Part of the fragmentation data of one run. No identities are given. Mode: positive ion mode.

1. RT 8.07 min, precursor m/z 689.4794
data <- data.frame(mz = c(278.0941, 289.0682, 351.1536, 369.1254, 375.1791, 393.1729, 421.1512, 456.2243, 653.2546, 654.2271, 669.2163, 670.2415, 671.3874, 672.1898, 673.3278, 687.2944),
  intensity = c(5.2, 9.7, 5.0, 16.0, 5.1, 4.5, 4.1, 5.5, 4.8, 12.5, 9.7, 13.5, 10.0, 18.8, 4.2, 100.0))

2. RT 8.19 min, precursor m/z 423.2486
data <- data.frame(mz = c(148.0698, 166.0460, 167.0899, 195.0234, 251.1181, 277.1915, 279.0564, 281.0656, 295.1320, 335.1409, 351.0663, 355.1317, 356.1028, 369.1068, 403.2019, 404.2679, 405.2439, 406.2120),
  intensity = c(7.3, 39.6, 6.0, 5.7, 7.2, 5.0, 5.9, 5.0, 11.8, 5.4, 10.4, 46.1, 10.7, 6.5, 8.9, 100.0, 56.8, 13.6))

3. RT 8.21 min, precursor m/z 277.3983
data <- data.frame(mz = c(121.0999, 133.0753, 135.0845, 147.0787, 149.0908, 161.1088, 171.0855, 175.0868, 185.1440, 193.1165, 207.0906, 217.1725, 221.0430, 231.1292, 241.1970, 242.1503, 259.1417, 260.1187),
  intensity = c(18.2, 12.5, 13.5, 14.7, 18.2, 26.0, 18.4, 31.9, 12.3, 17.1, 33.4, 46.1, 28.4, 14.5, 88.2, 10.8, 100.0, 10.9))

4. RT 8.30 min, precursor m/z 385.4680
data <- data.frame(mz = c(145.1283, 149.1428, 161.1614, 199.0840, 201.1183, 203.1390, 213.1154, 215.0952, 231.1358, 239.1651, 285.1791, 321.2250, 337.1566, 339.1753, 349.2315, 350.1836, 367.1938, 368.2107),
  intensity = c(10.1, 11.3, 11.6, 11.2, 13.8, 10.9, 19.5, 23.8, 10.7, 12.6, 17.0, 11.8, 13.8, 24.5, 40.2, 12.2, 100.0, 25.9))

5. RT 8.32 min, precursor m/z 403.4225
data <- data.frame(mz = c(201.1200, 215.1596, 217.0963, 235.0796, 325.1572, 339.2159, 349.2748, 350.2586, 367.2418, 368.2234, 385.2300, 386.1874),
  intensity = c(5.9, 4.1, 5.1, 4.6, 4.6, 6.5, 17.6, 6.8, 54.9, 20.1, 100.0, 20.3))

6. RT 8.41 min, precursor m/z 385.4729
data <- data.frame(mz = c(147.1303, 159.1384, 185.1325, 201.1392, 203.1302, 215.1491, 231.0956, 255.1629, 259.0947, 267.1802, 291.2208, 321.2562, 337.2295, 339.1903, 349.2055, 366.2510, 367.1855, 368.1726),
  intensity = c(11.5, 12.0, 14.7, 13.8, 15.5, 14.6, 16.5, 17.6, 12.2, 13.5, 17.6, 16.7, 18.4, 22.0, 47.4, 15.2, 100.0, 22.0))

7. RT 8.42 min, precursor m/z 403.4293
data <- data.frame(mz = c(201.1553, 275.1157, 337.2557, 339.2294, 349.2104, 350.2623, 357.2454, 361.1793, 367.2210, 368.2444, 385.2111, 386.2442),
  intensity = c(6.1, 5.5, 7.8, 5.9, 20.4, 7.5, 4.0, 5.8, 69.4, 12.5, 100.0, 17.9))

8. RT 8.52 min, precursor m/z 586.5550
data <- data.frame(mz = c(294.2084, 312.1053, 313.1060, 329.1125, 330.1395, 331.1370, 332.1429, 524.3095, 549.2645, 550.2773, 551.2483, 567.2715, 568.3256, 569.3055, 570.2078, 570.4249),
  intensity = c(6.9, 18.8, 4.6, 4.7, 88.1, 20.7, 4.7, 4.7, 4.8, 4.6, 4.8, 20.5, 100.0, 40.1, 6.3, 5.4))

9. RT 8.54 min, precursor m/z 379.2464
data <- data.frame(mz = c(257.1021, 263.1715, 283.1584, 299.1649, 313.2169, 315.2178, 317.1888, 319.1520, 331.1998, 332.2201, 333.1884, 341.1688, 342.1619, 343.1885, 359.1777, 360.1710, 361.1714, 362.1822),
  intensity = c(11.2, 12.6, 5.9, 7.8, 5.4, 14.4, 14.4, 22.6, 58.5, 15.2, 13.0, 18.1, 6.2, 11.5, 100.0, 31.6, 45.7, 8.0))

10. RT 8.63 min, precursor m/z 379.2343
data <- data.frame(mz = c(263.1525, 279.1418, 283.1500, 299.1907, 313.1567, 315.1877, 317.1783, 319.1425, 331.1966, 332.1863, 333.1954, 335.2024, 341.1454, 342.1492, 343.1418, 359.1596, 360.1838, 361.1776),
  intensity = c(4.7, 7.2, 8.4, 6.3, 6.0, 14.1, 17.8, 18.0, 72.3, 23.8, 16.1, 6.0, 24.0, 10.9, 7.5, 100.0, 33.2, 18.1))

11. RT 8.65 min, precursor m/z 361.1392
data <- data.frame(mz = c(275.1106, 287.1033, 289.1078, 299.1251, 300.1861, 301.1509, 303.1789, 313.1549, 315.1663, 316.1916, 317.1544, 323.1814, 326.1642, 331.1785, 332.1719, 341.1461, 342.2061, 343.1669),
  intensity = c(6.8, 12.4, 9.4, 14.0, 5.3, 9.5, 10.0, 26.1, 25.9, 5.4, 17.6, 10.1, 9.1, 25.1, 7.1, 100.0, 25.0, 11.7))

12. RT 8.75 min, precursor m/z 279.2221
data <- data.frame(mz = c(121.1312, 133.1115, 135.0900, 145.0800, 149.1223, 151.1883, 159.1040, 163.1407, 165.1544, 167.1307, 177.1185, 181.1129, 187.1379, 195.1192, 219.1764, 243.1886, 261.1904, 262.1286),
  intensity = c(11.7, 9.5, 14.1, 10.2, 24.0, 12.0, 12.5, 20.6, 11.7, 23.9, 22.5, 22.6, 10.9, 14.0, 27.6, 100.0, 76.9, 10.5))

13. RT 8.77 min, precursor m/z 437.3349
data <- data.frame(mz = c(267.1101, 283.2266, 284.1871, 303.1061, 304.1388, 345.2426, 355.1521, 373.2452, 377.1595, 391.2210, 392.2047, 393.2306, 401.2285, 417.1967, 418.1404, 419.2038, 420.3211, 421.1074),
  intensity = c(46.6, 17.0, 20.4, 85.1, 18.0, 16.7, 19.4, 16.8, 19.4, 30.8, 35.2, 36.6, 19.5, 18.3, 41.7, 100.0, 37.5, 43.8))

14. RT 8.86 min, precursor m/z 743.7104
data <- data.frame(mz = c(220.0782, 355.1449, 395.2093, 396.2500, 423.1980, 424.1642, 494.1583, 512.2328, 675.2242, 676.2378),
  intensity = c(10.3, 13.1, 18.5, 6.0, 100.0, 20.0, 5.1, 16.7, 20.0, 8.2))

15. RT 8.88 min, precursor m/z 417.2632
data <- data.frame(mz = c(373.2034, 374.1810, 375.1748, 399.1691),
  intensity = c(100.0, 18.3, 5.7, 12.5))

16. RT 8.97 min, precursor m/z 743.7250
data <- data.frame(mz = c(220.0547, 355.1011, 395.2331, 423.1829, 424.1516, 494.1684, 512.2347, 513.1558, 675.2338, 676.2283, 725.2931, 726.2383),
  intensity = c(9.3, 16.9, 18.5, 100.0, 23.0, 5.4, 16.7, 6.1, 30.2, 5.5, 6.4, 4.2))

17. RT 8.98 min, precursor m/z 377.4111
data <- data.frame(mz = c(239.0761, 255.1168, 259.1708, 279.1677, 283.1293, 299.1918, 313.0862, 317.1386, 319.1517, 331.2017, 332.1835, 333.1710, 335.1879, 341.1539, 342.1125, 359.1758, 360.1475, 361.1625),
  intensity = c(6.6, 4.4, 8.1, 10.8, 6.7, 4.5, 6.5, 15.5, 20.2, 79.6, 24.5, 4.4, 4.3, 17.2, 7.7, 100.0, 25.0, 4.6))

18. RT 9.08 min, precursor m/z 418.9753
data <- data.frame(mz = c(184.0574, 185.0345, 197.0464, 198.0238, 211.0586, 212.1596, 267.0895, 268.0792, 269.0876, 270.0634, 281.1367, 361.0557, 373.1287, 374.2550, 375.1772, 376.2336),
  intensity = c(88.3, 5.2, 34.9, 4.2, 34.0, 9.3, 56.9, 100.0, 57.5, 7.2, 4.3, 10.0, 24.6, 5.6, 66.4, 12.2))

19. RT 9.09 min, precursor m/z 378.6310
data <- data.frame(mz = c(239.1065, 275.1078, 276.1162, 287.1228, 293.0990, 305.1252, 315.1979, 319.1824, 320.1667, 331.1964, 333.2000, 334.1064, 335.2001, 337.2254, 343.1964, 359.1779, 361.1785, 362.1670),
  intensity = c(5.2, 25.7, 5.7, 6.8, 28.8, 6.5, 6.3, 13.2, 4.7, 7.6, 23.3, 5.1, 7.4, 5.1, 14.3, 4.9, 100.0, 15.1))

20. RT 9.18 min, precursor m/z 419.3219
data <- data.frame(mz = c(178.0656, 184.0579, 197.0795, 267.1350, 268.1061, 269.1177, 279.0784, 361.1072, 373.1845, 374.1715, 375.2261, 376.2154, 377.2000, 399.1685, 400.2329, 401.1945, 402.2264, 403.1928),
  intensity = c(5.9, 34.7, 10.3, 26.8, 24.4, 14.0, 6.5, 7.3, 47.8, 18.8, 100.0, 32.0, 6.0, 12.7, 16.0, 33.5, 7.3, 24.7))

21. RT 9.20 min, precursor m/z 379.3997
data <- data.frame(mz = c(265.1814, 275.1037, 287.1404, 293.1151, 294.1070, 305.1473, 315.1539, 319.1976, 332.1874, 333.1953, 334.2238, 337.1607, 338.1932, 343.1798, 360.1493, 361.1601, 362.1748),
  intensity = c(4.0, 23.0, 7.4, 35.9, 7.9, 11.8, 4.6, 10.4, 5.5, 22.0, 4.5, 23.5, 7.0, 10.6, 8.2, 100.0, 22.0))

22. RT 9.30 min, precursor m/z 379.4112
data <- data.frame(mz = c(247.1061, 265.1328, 275.1487, 276.1069, 287.1777, 293.1214, 294.1530, 305.2319, 319.2192, 333.1989, 334.2357, 337.2088, 343.1846, 344.1350, 351.1860, 359.1449, 361.1483, 362.1623),
  intensity = c(6.1, 5.0, 26.0, 5.1, 12.3, 33.6, 9.1, 5.4, 10.5, 20.5, 7.7, 5.6, 10.9, 4.7, 4.9, 4.4, 100.0, 17.0))

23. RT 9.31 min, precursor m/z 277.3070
data <- data.frame(mz = c(121.1112, 135.1083, 137.1190, 147.1191, 149.1053, 157.0601, 161.1362, 171.0257, 175.2273, 185.1255, 189.0716, 193.0686, 207.0796, 217.1501, 221.1313, 231.1452, 241.1602, 259.1474),
  intensity = c(19.3, 22.8, 14.5, 16.6, 14.3, 15.1, 17.9, 17.9, 19.1, 17.2, 31.4, 18.9, 28.1, 50.9, 29.6, 30.4, 100.0, 97.5))

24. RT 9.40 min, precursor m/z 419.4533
data <- data.frame(mz = c(184.0548, 185.0455, 197.0595, 198.0187, 211.0650, 267.0999, 268.0909, 269.1006, 361.1164, 374.2730, 375.1936, 376.2175),
  intensity = c(68.6, 10.0, 13.8, 5.4, 16.9, 43.5, 100.0, 72.1, 4.3, 4.0, 38.2, 11.3))

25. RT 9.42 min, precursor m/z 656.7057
data <- data.frame(mz = c(245.1145, 259.0652, 263.0767, 275.0979, 287.0935, 313.1247, 319.2350, 331.2076, 332.1267, 341.0982, 359.1549, 377.1800, 378.0940, 379.1895, 414.0859, 600.1955, 638.2272, 640.1992),
  intensity = c(25.9, 13.4, 14.2, 29.6, 13.0, 24.5, 18.1, 72.4, 20.9, 13.7, 22.3, 100.0, 25.4, 70.2, 54.2, 30.1, 24.0, 13.0))

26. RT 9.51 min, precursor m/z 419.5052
data <- data.frame(mz = c(178.0684, 184.0619, 197.0225, 211.1429, 267.0884, 268.0758, 269.1352, 270.0797, 307.1178, 361.1591, 375.1691, 376.1965, 383.2578, 400.2112, 400.8861, 401.1915, 402.2034, 403.2726),
  intensity = c(11.9, 59.4, 36.6, 13.1, 42.8, 100.0, 69.5, 7.3, 6.6, 6.7, 49.0, 11.9, 11.5, 9.2, 6.7, 30.6, 11.2, 16.5))

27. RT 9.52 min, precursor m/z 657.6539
data <- data.frame(mz = c(245.0370, 287.1595, 315.1837, 318.9981, 331.2196, 333.1571, 343.1191, 359.2320, 361.1127, 377.1741, 378.0797, 379.1775, 414.0793, 600.1493, 622.1879, 638.1415, 639.2394, 640.2081),
  intensity = c(22.3, 22.8, 37.6, 22.8, 67.9, 27.8, 32.1, 63.7, 56.9, 100.0, 25.1, 91.1, 90.0, 43.0, 62.7, 36.8, 24.0, 89.6))

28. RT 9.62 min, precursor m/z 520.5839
data <- data.frame(mz = c(184.0393, 185.0676, 502.2873, 503.2878),
  intensity = c(100.0, 8.3, 81.0, 24.8))

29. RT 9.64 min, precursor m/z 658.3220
data <- data.frame(mz = c(255.1366, 275.1192, 331.1792, 332.1941, 341.1249, 359.1637, 360.1788, 361.1512, 377.1688, 378.1461, 379.2175, 414.0953, 621.1979, 623.3218, 638.3644, 639.2479, 640.3392, 641.3135),
  intensity = c(27.5, 36.8, 70.2, 58.3, 35.0, 39.1, 34.7, 44.0, 77.1, 82.4, 67.6, 95.3, 30.6, 32.0, 26.7, 100.0, 51.6, 59.3))

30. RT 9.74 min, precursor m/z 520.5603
data <- data.frame(mz = c(184.0480, 185.0683, 236.0479, 502.2758, 503.3030, 504.3066),
  intensity = c(100.0, 4.8, 4.4, 98.5, 28.0, 7.9))

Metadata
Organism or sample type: Fungi
Acquired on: amaZon X
Study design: Crude extracts of many fungal strains isolated from plant root endosphere were profiled by UPLC-ESI-MS/MS for chemotaxonomy. Each run is a different strain in pure culture.
Preparation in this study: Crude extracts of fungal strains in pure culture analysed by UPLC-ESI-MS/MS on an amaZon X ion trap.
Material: crude extract of pure fungal culture
Setting: root endosphere isolate
Method: UPLC-ESI-MS/MS, amaZon X
Title: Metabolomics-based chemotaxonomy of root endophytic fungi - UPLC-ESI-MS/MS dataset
